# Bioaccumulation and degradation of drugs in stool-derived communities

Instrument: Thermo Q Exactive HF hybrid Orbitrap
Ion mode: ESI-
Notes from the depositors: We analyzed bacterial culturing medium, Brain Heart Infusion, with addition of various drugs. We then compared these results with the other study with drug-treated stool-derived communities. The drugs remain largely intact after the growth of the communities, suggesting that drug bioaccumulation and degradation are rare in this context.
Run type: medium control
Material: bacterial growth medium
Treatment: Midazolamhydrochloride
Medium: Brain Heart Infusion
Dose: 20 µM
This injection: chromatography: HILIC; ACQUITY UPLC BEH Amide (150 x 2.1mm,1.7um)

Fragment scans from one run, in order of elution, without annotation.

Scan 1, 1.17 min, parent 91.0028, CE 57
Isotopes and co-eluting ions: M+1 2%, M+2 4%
58.425 100
89.071 98
55.216 91
74.313 88
69.642 84
58.453 84

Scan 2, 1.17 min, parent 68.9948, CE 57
68.995 100
61.993 6
66.262 6
52.554 5

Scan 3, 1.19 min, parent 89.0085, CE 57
71.013 100
87.008 83
84.998 58

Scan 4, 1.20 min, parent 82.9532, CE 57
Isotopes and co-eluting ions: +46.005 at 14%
82.953 100
66.958 12
74.047 2
68.901 2

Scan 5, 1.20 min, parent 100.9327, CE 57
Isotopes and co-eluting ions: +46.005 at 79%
100.933 100
51.873 62
60.204 62
50.485 58
52.105 54

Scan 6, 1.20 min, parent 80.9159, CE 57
80.916 100

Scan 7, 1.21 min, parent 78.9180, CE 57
78.918 100
63.944 1

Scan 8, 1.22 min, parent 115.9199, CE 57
115.920 100
99.925 73
69.246 7

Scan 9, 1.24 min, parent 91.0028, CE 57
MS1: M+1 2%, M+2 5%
61.630 100
56.113 87
55.272 81
70.369 80
55.666 70

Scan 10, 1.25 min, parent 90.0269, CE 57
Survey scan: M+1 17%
90.027 100
72.249 40
70.953 39
57.991 38
68.772 36
53.421 35
53.261 35
57.127 34

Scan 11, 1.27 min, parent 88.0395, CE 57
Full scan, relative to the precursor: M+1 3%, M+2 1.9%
88.040 100
81.987 10
68.238 9

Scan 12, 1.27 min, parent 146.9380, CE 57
85.028 100
87.924 51
102.948 47
103.039 43
71.049 40
101.024 37
98.919 31
59.013 26

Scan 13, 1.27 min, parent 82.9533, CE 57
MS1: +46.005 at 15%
82.953 100
66.958 13
69.904 1

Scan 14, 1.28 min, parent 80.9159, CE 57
80.916 100

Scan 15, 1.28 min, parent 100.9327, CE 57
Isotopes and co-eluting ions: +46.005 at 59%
100.933 100
63.766 46
96.577 38
64.411 33

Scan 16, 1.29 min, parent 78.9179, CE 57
78.918 100

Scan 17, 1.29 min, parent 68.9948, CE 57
68.995 100
65.765 5
54.825 5

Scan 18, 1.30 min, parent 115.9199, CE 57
115.920 100
99.925 63
99.335 8
84.358 7
66.124 7
70.366 6

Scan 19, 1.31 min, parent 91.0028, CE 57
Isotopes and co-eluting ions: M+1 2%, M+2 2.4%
73.645 100
67.841 99
84.368 92
72.766 91

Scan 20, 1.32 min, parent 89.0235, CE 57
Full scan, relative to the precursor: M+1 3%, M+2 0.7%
89.023 100
65.145 3

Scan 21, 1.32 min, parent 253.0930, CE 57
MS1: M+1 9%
80.916 100
78.918 23
172.991 19

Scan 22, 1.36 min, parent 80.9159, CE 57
80.916 100

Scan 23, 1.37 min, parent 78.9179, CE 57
78.918 100

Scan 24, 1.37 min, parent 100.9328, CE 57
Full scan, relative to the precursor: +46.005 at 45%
100.933 100
78.659 35
56.401 33
50.096 32
51.647 31

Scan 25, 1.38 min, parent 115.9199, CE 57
115.920 100
99.925 63
104.939 7

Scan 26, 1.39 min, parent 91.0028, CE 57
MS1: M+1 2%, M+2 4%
71.260 100
65.538 95
81.908 85
63.201 84
59.235 81

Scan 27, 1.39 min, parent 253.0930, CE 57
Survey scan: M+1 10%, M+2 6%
172.990 100
154.980 64
80.916 58
126.855 35
230.765 34
127.940 34
147.913 34

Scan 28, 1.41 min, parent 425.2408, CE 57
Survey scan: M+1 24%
425.242 100
89.058 22
171.170 20
169.133 18

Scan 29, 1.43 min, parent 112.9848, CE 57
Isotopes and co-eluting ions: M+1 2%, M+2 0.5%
68.995 100
112.985 3

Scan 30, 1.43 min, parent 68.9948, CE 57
68.995 100
65.101 7
66.055 6
60.052 5
